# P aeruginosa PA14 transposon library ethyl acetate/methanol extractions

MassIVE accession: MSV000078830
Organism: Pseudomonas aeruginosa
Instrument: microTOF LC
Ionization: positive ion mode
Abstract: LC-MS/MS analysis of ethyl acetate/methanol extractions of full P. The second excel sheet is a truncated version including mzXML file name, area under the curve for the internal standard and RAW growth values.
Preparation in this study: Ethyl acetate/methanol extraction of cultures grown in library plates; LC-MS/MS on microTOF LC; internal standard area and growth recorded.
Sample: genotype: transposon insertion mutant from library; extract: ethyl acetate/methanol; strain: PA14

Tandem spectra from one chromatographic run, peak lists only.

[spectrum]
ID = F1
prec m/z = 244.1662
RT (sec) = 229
m/z	Relative intensity
117.069	1.5
118.068	1.8
121.054	1.6
122.052	2.5
130.056	1.3
145.050	2.8
145.918	1.2
146.054	1.6
147.068	2.0
156.076	2.2
158.057	2.3
159.068	50.9
160.071	8.1
168.074	2.7
170.123	1.2
172.077	34.2
173.085	7.3
175.063	16.9
183.067	1.7
184.074	34.6
185.083	18.0
185.195	0.7
186.085	7.2
187.096	2.9
188.069	1.3
189.071	2.5
198.086	1.1
199.096	1.5
200.096	2.0
242.155	26.6
244.169	100.0

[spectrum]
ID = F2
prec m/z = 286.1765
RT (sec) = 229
m/z	Relative intensity
130.070	12.8
145.073	15.4
146.061	9.4
147.068	10.3
158.059	51.7
159.068	100.0
160.077	11.1
163.064	11.1
170.065	11.1
172.078	23.9
173.079	12.0
174.059	15.0
175.059	61.1
176.060	11.5
177.075	14.1
181.910	13.7
183.069	13.3
184.076	24.8
185.087	23.5
186.067	13.7
188.068	16.2
198.093	70.5
199.096	21.4
200.065	12.8
207.778	9.8
211.103	10.3
214.119	25.2
241.141	13.7
242.151	9.0
267.062	8.5
270.186	14.5
284.191	12.0

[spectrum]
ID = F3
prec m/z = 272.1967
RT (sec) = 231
m/z	Relative intensity
112.108	2.7
120.046	2.7
130.070	4.1
143.077	5.3
145.068	3.8
146.057	3.0
157.081	3.0
158.063	11.3
159.067	83.6
160.071	6.5
168.080	9.5
170.090	3.6
172.075	40.0
173.081	15.2
174.086	2.8
177.076	4.9
184.075	89.3
185.084	32.4
185.180	1.6
186.086	26.4
198.092	16.7
199.100	5.3
200.105	3.5
202.093	3.8
210.988	2.1
213.111	1.9
238.919	4.5
252.141	3.8
256.114	2.7
268.168	4.3
270.186	100.0

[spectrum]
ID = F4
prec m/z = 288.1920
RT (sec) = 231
m/z	Relative intensity
91.046	12.8
132.044	9.2
146.065	7.6
147.060	10.0
156.084	10.0
158.049	14.4
159.065	56.4
160.075	15.2
162.046	46.0
167.069	13.2
172.070	32.4
173.076	8.4
174.061	37.2
175.064	43.6
176.068	20.8
183.067	19.2
184.072	37.6
185.087	11.2
186.083	25.2
187.092	25.2
188.077	7.6
189.080	13.6
198.090	61.6
199.093	32.4
200.107	11.6
201.113	10.0
212.109	19.6
214.119	14.4
217.152	8.4
226.119	7.6
229.139	9.2
240.142	25.2
270.190	28.0
286.180	100.0

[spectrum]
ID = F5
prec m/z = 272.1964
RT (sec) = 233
m/z	Relative intensity
92.059	1.4
108.029	1.0
120.050	1.1
131.071	0.7
145.062	1.1
146.060	0.9
147.068	0.9
157.073	0.8
158.057	1.9
159.067	39.6
160.075	4.1
163.064	1.4
167.077	0.9
168.080	3.9
169.082	0.9
172.075	17.1
173.078	9.7
173.154	0.8
174.088	0.9
175.061	2.6
176.064	0.9
183.065	2.1
184.075	27.4
185.082	12.8
186.090	5.9
188.064	1.1
197.083	0.8
198.097	2.3
199.095	1.8
201.127	1.4
202.091	0.8
209.878	1.1
215.128	0.8
226.100	0.9
270.185	37.0
272.200	100.0

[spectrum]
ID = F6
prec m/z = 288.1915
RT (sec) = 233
m/z	Relative intensity
109.099	11.2
129.072	10.3
132.049	19.8
132.077	16.1
147.060	12.8
154.060	15.3
158.061	10.3
159.067	100.0
160.071	28.5
162.057	19.0
163.056	19.4
172.079	39.3
174.055	18.2
175.063	44.6
178.138	10.7
180.075	21.9
183.071	26.4
184.080	73.9
185.081	25.2
186.093	34.3
187.069	11.6
188.074	13.2
196.068	13.2
198.090	53.3
201.080	14.9
211.090	11.2
212.100	10.3
213.117	26.0
216.100	14.9
240.132	12.8
242.156	12.8
251.090	12.4
269.171	10.7
270.182	26.8
273.170	11.2
286.183	92.6

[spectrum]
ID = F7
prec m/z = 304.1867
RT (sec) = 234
m/z	Relative intensity
118.064	2.7
130.073	2.2
136.929	3.2
146.053	2.6
147.100	2.2
148.082	4.2
158.055	6.0
159.065	26.2
160.067	5.2
162.044	7.7
173.087	2.6
174.056	6.9
175.059	7.9
176.076	5.1
178.002	4.1
183.062	3.3
184.078	9.6
185.081	8.1
188.067	5.5
189.080	2.2
197.078	2.3
198.092	26.8
199.090	5.3
200.069	3.0
203.091	3.3
212.104	2.8
224.006	2.3
240.140	5.6
266.167	2.1
284.194	2.7
286.026	2.6
286.181	100.0
287.184	23.6
288.183	2.6
302.178	3.8
302.255	3.1

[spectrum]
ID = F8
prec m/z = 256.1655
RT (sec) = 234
m/z	Relative intensity
130.066	8.0
142.010	10.3
146.057	41.4
147.064	13.4
159.070	30.6
160.075	9.6
168.076	10.7
171.064	8.4
172.074	45.2
175.062	100.0
184.073	19.2
185.081	29.1
186.057	82.4
188.074	16.1
195.034	11.5
198.081	13.4
202.095	8.4
212.240	9.2
224.111	7.7
256.169	31.4

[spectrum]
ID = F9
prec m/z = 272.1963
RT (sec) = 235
m/z	Relative intensity
130.066	2.0
132.073	4.8
143.076	2.4
144.038	1.9
145.045	1.8
147.068	1.8
158.058	5.6
159.067	49.8
160.069	16.3
162.053	1.5
167.069	2.5
168.082	5.4
169.082	1.8
172.074	66.6
173.081	6.5
175.065	7.5
180.075	2.2
183.063	4.0
184.075	60.3
185.080	34.8
186.089	13.0
187.092	1.6
188.067	4.7
198.090	10.2
199.098	6.9
200.114	1.9
201.985	2.8
202.084	2.3
212.109	2.3
216.101	1.7
249.990	2.6
255.156	1.9
255.299	2.4
262.922	2.8
270.185	100.0

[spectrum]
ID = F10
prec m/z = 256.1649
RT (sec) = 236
m/z	Relative intensity
120.039	13.4
137.093	10.6
146.062	15.9
147.068	8.5
151.978	10.6
158.059	26.0
159.067	100.0
160.072	13.0
162.053	17.9
169.081	10.2
170.065	8.5
171.064	13.0
172.071	57.7
173.146	8.5
174.082	13.0
175.060	75.2
176.060	15.0
184.078	31.3
185.087	26.0
186.086	32.9
188.070	39.8
198.081	12.6
200.099	8.1
202.148	10.2

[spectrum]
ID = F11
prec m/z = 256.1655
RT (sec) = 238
m/z	Relative intensity
130.066	12.4
132.021	19.2
143.076	12.4
147.065	14.5
158.059	15.5
159.069	88.6
168.084	11.4
170.056	18.1
172.072	100.0
173.083	13.5
174.044	14.0
175.062	32.6
184.071	60.6
185.082	74.6
186.064	43.0
187.061	25.9
200.051	15.5
201.089	9.8
202.084	26.4
210.072	12.4
213.104	10.9
229.110	11.4
239.934	18.7
240.863	9.8
242.042	10.9
256.168	81.9

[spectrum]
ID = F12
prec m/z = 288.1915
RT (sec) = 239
m/z	Relative intensity
130.059	2.2
131.042	2.7
132.043	2.7
146.061	3.0
147.066	5.6
158.059	8.0
159.066	40.7
160.068	11.4
162.054	15.4
172.075	4.9
173.081	4.6
174.051	5.9
175.063	30.5
175.198	2.2
176.067	8.9
183.064	4.8
184.076	19.5
185.081	6.0
186.079	8.9
187.093	6.5
188.066	13.8
188.143	2.4
197.077	3.9
198.090	36.0
199.094	7.1
200.101	2.9
202.090	3.7
210.081	2.4
212.110	4.8
213.113	2.5
216.101	2.8
254.159	2.3
260.869	2.6
268.166	6.9
286.181	38.4
288.194	100.0

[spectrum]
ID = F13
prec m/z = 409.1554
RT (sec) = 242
m/z	Relative intensity
110.066	76.0
119.042	62.0
123.117	58.0
203.010	44.0
213.058	100.0
263.067	70.0
289.006	52.0
289.114	40.0
291.036	56.0
309.928	46.0
352.132	56.0

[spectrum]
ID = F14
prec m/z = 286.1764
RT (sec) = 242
m/z	Relative intensity
119.077	4.4
132.080	4.2
144.046	4.1
146.060	6.9
156.078	8.2
158.058	12.7
159.066	55.0
160.074	14.6
162.055	19.6
166.065	4.3
167.069	5.4
172.076	23.5
174.050	12.9
175.062	51.6
178.138	4.1
183.070	7.8
184.076	35.9
185.086	11.6
186.084	28.1
187.091	8.8
188.071	7.7
197.082	5.9
198.089	76.6
199.096	7.1
200.098	5.2
203.091	8.0
210.100	4.2
212.101	5.1
213.110	4.6
226.127	6.8
240.135	9.5
241.143	7.2
255.146	5.2
270.183	6.8
284.207	10.1
286.180	100.0

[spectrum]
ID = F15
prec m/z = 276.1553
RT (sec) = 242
m/z	Relative intensity
106.979	6.2
129.058	8.5
140.987	5.7
142.064	4.3
144.053	7.9
145.080	6.2
158.065	6.0
159.069	15.3
160.070	12.5
161.076	4.9
162.056	15.7
163.060	6.4
173.083	5.1
174.060	6.8
175.060	80.0
176.070	26.2
178.047	8.7
183.072	7.0
185.113	4.5
188.073	12.5
189.071	6.2
192.072	4.5
198.099	10.9
202.088	15.1
203.091	5.5
207.062	8.1
228.898	6.2
231.141	7.2
242.145	4.9
260.149	4.5
262.127	5.7
273.207	41.3
274.181	100.0

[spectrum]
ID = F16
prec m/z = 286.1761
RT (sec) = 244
m/z	Relative intensity
145.042	5.4
156.073	6.0
158.062	10.5
159.066	49.0
160.077	8.9
162.049	11.5
163.058	7.1
169.085	4.8
170.094	3.8
171.079	3.8
172.076	20.0
173.082	9.1
174.058	9.3
175.063	22.5
176.063	7.4
183.066	9.8
184.076	45.7
185.080	7.2
186.080	7.9
188.071	19.0
195.105	4.5
198.092	76.6
199.089	6.0
200.104	9.1
202.084	6.5
212.108	5.1
214.116	7.0
215.886	4.5
226.123	11.8
229.139	4.1
231.742	3.7
240.138	8.3
268.168	5.1
270.199	6.9
284.196	9.2
286.180	100.0

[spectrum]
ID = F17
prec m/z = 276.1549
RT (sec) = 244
m/z	Relative intensity
120.053	5.3
130.081	6.1
132.041	5.8
133.056	5.0
134.051	5.1
144.038	4.2
146.065	3.9
147.063	7.5
158.060	5.8
159.068	27.9
160.076	4.2
161.878	5.0
162.052	6.2
172.079	3.4
173.081	12.3
174.053	9.3
175.062	77.2
176.103	5.1
178.049	11.1
183.063	4.4
186.083	5.5
188.070	8.4
189.054	6.1
191.057	4.0
200.114	4.4
201.197	3.0
202.080	16.8
216.101	4.5
260.108	3.6
272.201	4.0
273.207	4.5
273.949	2.2
274.185	100.0

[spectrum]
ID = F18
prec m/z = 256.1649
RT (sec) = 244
m/z	Relative intensity
110.977	14.6
119.008	13.0
146.057	10.1
159.068	46.5
168.075	10.8
171.064	9.8
172.074	22.5
172.182	14.2
173.074	10.1
174.053	18.0
175.060	37.6
184.074	26.0
185.079	25.0
185.947	5.1
186.056	100.0
188.069	26.6
189.071	10.4
195.116	6.6
197.069	7.9
198.099	18.4
199.067	8.9
200.068	9.8
201.080	6.6
202.085	16.1
209.081	5.7
216.101	10.8
256.167	44.6

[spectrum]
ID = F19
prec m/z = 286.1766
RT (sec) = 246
m/z	Relative intensity
77.035	3.8
105.049	4.0
115.050	3.9
146.055	6.4
147.073	3.5
154.020	4.6
156.082	10.5
158.059	22.9
159.067	29.1
162.056	24.3
168.078	5.7
172.075	9.3
174.056	4.1
175.064	27.5
176.062	5.6
178.998	4.0
183.067	10.5
184.076	55.4
185.082	8.0
186.066	22.8
188.067	8.2
196.078	14.3
198.091	66.3
199.096	17.2
200.093	4.2
201.080	5.0
202.084	7.5
212.104	6.4
226.127	5.0
228.165	4.2
238.121	3.6
240.136	4.9
268.162	5.7
270.183	6.2
284.194	9.9
286.181	100.0

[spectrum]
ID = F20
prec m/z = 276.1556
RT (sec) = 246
m/z	Relative intensity
70.072	3.4
102.969	3.0
104.052	4.1
116.043	4.6
132.043	3.2
146.059	7.0
147.070	6.7
148.074	10.4
157.049	3.2
159.064	10.3
160.040	5.0
161.084	2.8
162.056	3.0
172.079	5.2
173.065	4.5
174.086	2.9
174.179	3.0
175.062	66.4
176.072	6.1
186.103	7.9
188.072	16.0
189.076	9.1
191.057	3.0
196.103	4.8
200.105	5.7
201.070	3.3
202.084	8.3
203.091	3.4
216.104	3.3
230.126	3.4
235.805	4.4
273.201	22.5
274.182	100.0
276.158	11.4

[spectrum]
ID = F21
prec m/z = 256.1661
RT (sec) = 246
m/z	Relative intensity
91.046	6.5
102.962	7.5
130.062	5.9
131.064	5.9
146.065	5.3
147.068	20.2
159.067	100.0
160.075	6.9
169.085	4.9
172.077	42.5
173.081	10.7
174.053	21.1
175.063	48.4
184.074	13.2
185.084	8.3
185.908	6.1
186.058	59.1
188.067	14.6
189.086	6.1
199.057	3.6
202.086	8.3
210.089	11.1
229.033	4.0
236.197	6.7

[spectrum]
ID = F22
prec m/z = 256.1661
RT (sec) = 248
m/z	Relative intensity
95.086	6.4
130.066	4.1
135.078	4.3
145.026	4.7
146.061	10.5
147.068	24.0
156.084	6.2
158.061	6.0
159.070	31.5
160.072	2.6
162.057	3.6
168.084	13.9
172.076	35.6
173.079	9.4
174.052	10.1
175.060	74.5
176.068	5.4
184.076	90.4
185.082	35.8
186.061	34.0
187.060	6.6
188.071	15.6
189.076	5.6
190.098	6.4
198.079	7.7
209.116	5.3
212.097	12.6
216.101	3.8
225.085	4.5
256.170	100.0

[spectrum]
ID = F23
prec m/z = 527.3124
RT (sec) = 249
m/z	Relative intensity
161.133	3.2
184.079	5.1
185.079	3.1
186.086	4.6
189.080	2.6
211.132	7.7
256.179	7.7
258.184	5.8
260.162	10.0
268.178	2.6
269.913	1.8
270.184	100.0
271.188	20.5
272.200	24.8
288.205	4.0
313.134	3.1
357.185	4.0
358.198	3.2
381.265	5.0
464.253	3.1
527.315	6.9

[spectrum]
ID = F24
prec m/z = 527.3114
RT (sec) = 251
m/z	Relative intensity
172.074	4.1
185.087	6.4
198.126	5.8
211.134	7.5
212.128	5.8
253.906	5.2
258.183	8.6
260.150	4.9
267.886	5.4
270.188	100.0
271.190	25.1
272.202	43.8
295.983	5.2
358.198	4.5
381.274	7.9
419.162	5.8

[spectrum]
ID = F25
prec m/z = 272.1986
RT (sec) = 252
m/z	Relative intensity
130.065	1.0
145.050	0.5
146.061	0.6
158.060	1.4
159.068	46.7
160.071	4.5
162.055	0.6
168.079	3.6
169.082	0.8
170.060	0.5
172.075	19.8
173.080	4.7
174.084	0.8
175.062	1.8
176.068	0.7
183.067	0.7
184.076	25.1
185.083	11.9
186.088	7.5
187.090	1.5
198.091	2.5
199.096	1.2
200.102	0.6
270.186	37.0
272.202	100.0

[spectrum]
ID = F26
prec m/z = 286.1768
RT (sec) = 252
m/z	Relative intensity
131.071	8.4
132.039	3.4
144.047	10.2
146.054	4.3
147.063	4.4
156.076	6.0
158.062	13.7
159.067	100.0
160.078	10.5
162.052	24.8
170.062	5.1
172.076	28.3
173.079	11.3
174.058	12.7
175.063	21.3
176.070	10.7
183.070	15.1
184.076	46.8
185.084	8.5
186.079	10.1
187.088	4.1
188.068	17.4
196.079	3.3
197.084	3.9
198.090	54.4
199.094	7.1
200.069	5.1
202.088	10.6
212.105	12.7
214.117	4.7
226.119	5.1
238.102	3.4
240.140	5.6
244.173	3.2
270.186	4.2
284.199	11.3

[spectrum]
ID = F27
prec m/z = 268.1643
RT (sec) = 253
m/z	Relative intensity
146.057	1.0
158.058	1.7
159.067	31.4
160.078	2.0
167.072	1.1
168.081	11.9
170.055	1.2
172.077	16.5
173.083	2.7
183.070	1.9
184.076	100.0
185.083	42.6
186.090	11.8
187.092	1.2
198.091	13.3
199.096	2.9
200.112	1.3

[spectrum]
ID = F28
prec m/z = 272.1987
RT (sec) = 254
m/z	Relative intensity
130.063	1.5
145.053	1.3
146.058	1.8
147.063	1.5
158.061	3.5
159.068	100.0
160.072	9.8
168.080	7.3
172.076	51.3
173.079	9.1
175.062	3.0
183.068	1.4
184.075	66.1
185.082	28.4
186.089	13.0
187.094	2.7
198.090	4.2
199.096	2.7
214.118	1.5
270.186	92.3

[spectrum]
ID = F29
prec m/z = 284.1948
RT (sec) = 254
m/z	Relative intensity
81.069	5.4
116.050	6.5
133.064	6.3
144.077	7.3
146.059	5.4
147.062	5.4
158.060	14.0
159.066	62.8
160.073	16.5
162.054	12.7
167.069	6.3
172.073	50.5
173.084	6.5
174.052	12.5
175.061	28.4
183.067	36.3
184.076	100.0
185.081	18.0
186.056	39.3
188.072	12.9
189.076	6.7
197.803	7.7
198.090	90.8
199.093	11.7
200.109	6.3
202.088	9.6
203.091	6.3
212.109	19.8
216.092	16.7
225.085	5.4
226.133	18.4
228.137	12.1
240.137	17.3
241.141	9.2
244.164	6.7
254.160	7.7

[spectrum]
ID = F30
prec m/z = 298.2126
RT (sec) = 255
m/z	Relative intensity
132.044	8.5
145.050	12.6
159.068	100.0
160.069	15.5
162.057	8.2
172.074	62.1
173.079	21.4
176.065	17.0
184.074	19.2
185.078	7.3
186.094	6.6
188.065	6.9
198.091	10.4
199.024	6.0
210.098	16.7
214.969	6.0
226.119	11.4
230.192	11.4
237.158	9.5
254.089	9.1
266.948	8.2
270.207	7.9
296.195	23.0

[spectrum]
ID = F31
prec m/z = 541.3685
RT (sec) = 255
m/z	Relative intensity
159.063	2.5
185.085	2.5
221.817	2.7
243.880	2.7
260.160	1.8
270.185	100.0
271.188	14.0
272.202	68.8
273.203	13.7
274.182	2.3
286.190	1.7
335.177	2.2
358.379	2.0
360.942	1.6
378.466	2.0
391.157	1.6
396.001	1.4
433.985	2.5
440.007	1.9
466.205	3.3
482.012	1.7
488.499	2.4
518.794	2.5
538.179	1.5

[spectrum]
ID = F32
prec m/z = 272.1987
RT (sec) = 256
m/z	Relative intensity
130.065	1.0
145.052	0.7
158.058	1.0
159.068	45.0
160.072	5.2
168.081	2.5
172.076	21.0
173.081	4.8
174.086	0.6
175.064	1.5
183.067	0.6
184.076	28.2
185.082	12.0
186.088	5.2
187.092	0.7
198.090	2.2
199.096	1.3
200.103	0.7
270.187	36.1
272.202	100.0

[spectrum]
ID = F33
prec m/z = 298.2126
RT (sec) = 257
m/z	Relative intensity
95.080	8.1
130.065	6.5
131.060	6.3
132.058	4.6
133.049	7.7
158.053	8.8
159.065	75.8
160.072	26.1
170.056	5.6
172.076	100.0
173.083	12.7
174.086	5.6
175.030	6.5
176.068	7.7
180.075	4.0
183.068	4.6
184.074	30.3
185.081	15.0
186.101	5.6
187.087	6.5
194.900	5.0
196.077	4.4
197.085	7.5
198.090	16.1
212.110	4.6
224.104	4.8
225.114	4.2
226.129	5.6
238.269	7.5
240.152	4.6
242.161	4.6
248.983	6.9
277.931	6.7
282.187	4.0
283.173	6.1
296.198	17.3

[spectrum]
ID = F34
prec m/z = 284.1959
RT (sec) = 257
m/z	Relative intensity
118.062	5.3
132.075	5.1
144.045	10.0
144.099	4.5
145.050	5.3
146.059	13.3
156.074	13.2
158.061	19.1
159.069	100.0
160.076	12.6
162.057	17.8
167.071	10.1
171.067	6.8
172.075	39.1
173.083	12.3
175.064	18.3
176.069	16.8
177.042	5.1
179.058	5.1
183.072	12.2
184.075	49.1
185.080	15.6
186.060	15.3
188.077	6.3
194.091	4.7
198.091	84.0
199.099	9.0
200.103	12.7
202.085	8.7
210.098	7.0
212.104	10.5
216.105	6.4
224.096	4.5
226.123	10.5
240.138	10.5
268.168	8.6

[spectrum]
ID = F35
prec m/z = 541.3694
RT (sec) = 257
m/z	Relative intensity
159.068	1.7
160.067	1.1
184.109	1.4
185.090	2.3
186.094	1.9
191.031	1.1
245.036	1.7
258.118	1.4
268.200	1.1
270.185	95.4
270.972	1.3
271.191	16.9
272.201	100.0
273.206	2.6
276.912	1.2
281.963	2.2
284.217	1.3
301.137	1.3
302.887	1.1
310.837	1.5
338.229	1.2
354.336	1.4
409.173	1.1
431.492	1.7
451.486	1.8
496.293	1.8
523.406	1.1

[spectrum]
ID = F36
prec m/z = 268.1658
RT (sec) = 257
m/z	Relative intensity
130.062	1.9
145.052	1.4
158.060	1.1
159.068	34.4
160.073	4.2
168.082	11.2
169.079	1.5
172.076	18.2
173.081	5.3
183.068	2.0
184.076	100.0
185.084	49.4
186.089	11.1
187.099	1.2
197.077	1.1
198.092	12.6
199.097	2.8
210.095	2.9
211.103	1.4
212.113	1.0
268.170	2.0

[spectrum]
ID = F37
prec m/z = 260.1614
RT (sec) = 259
m/z	Relative intensity
104.032	1.1
105.029	0.8
122.030	0.9
130.057	0.7
132.073	1.1
133.046	1.4
134.050	1.2
144.091	0.8
145.082	0.9
146.061	7.6
147.067	14.3
148.071	1.4
158.061	0.8
159.068	1.1
161.967	1.0
162.052	1.1
172.087	1.0
174.055	1.4
175.062	60.7
176.064	7.3
177.068	1.3
186.054	26.1
187.058	5.2
188.069	10.1
189.077	5.7
192.160	1.0
200.071	3.7
201.081	2.3
202.079	1.5
203.091	1.8
210.099	0.7
226.128	0.8
227.088	0.8
250.272	0.7
258.150	25.9
260.165	100.0

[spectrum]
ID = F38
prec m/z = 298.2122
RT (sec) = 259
m/z	Relative intensity
130.059	12.3
145.057	6.6
158.058	11.1
159.065	100.0
160.070	17.7
172.076	75.7
173.078	16.1
175.063	6.4
176.830	6.8
180.074	8.2
183.072	6.1
184.072	11.6
185.081	7.7
186.094	12.5
187.087	6.1
188.082	7.5
196.067	8.0
198.095	10.2
199.067	7.3
200.122	4.3
202.102	6.1
211.108	7.3
212.091	6.4
231.024	4.5
237.826	4.3
251.908	6.1
254.159	5.9
296.192	12.5

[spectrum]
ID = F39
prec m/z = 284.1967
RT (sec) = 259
m/z	Relative intensity
144.045	6.3
145.051	17.8
146.057	15.7
147.065	6.6
156.083	27.1
158.062	15.5
159.067	66.8
160.071	22.4
162.053	18.9
167.077	4.7
170.056	6.8
171.068	5.4
172.076	34.4
173.078	16.3
174.054	17.0
175.059	28.6
176.068	10.3
177.034	4.6
183.066	29.6
184.074	100.0
185.082	18.7
186.058	29.9
187.057	4.4
188.076	14.7
189.080	9.0
197.079	4.6
198.090	92.5
199.103	20.2
200.072	10.2
202.084	12.0
212.106	5.8
226.120	14.1
227.121	4.6
230.027	5.2
240.140	18.1
268.169	6.4

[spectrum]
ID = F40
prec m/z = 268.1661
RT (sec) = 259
m/z	Relative intensity
145.048	1.0
156.074	2.0
158.060	2.5
159.066	32.8
160.073	4.8
167.077	1.4
168.080	10.0
170.059	2.1
172.076	17.8
173.085	4.4
184.076	100.0
185.083	45.1
186.090	11.8
198.089	11.1
199.097	3.5
212.111	1.0
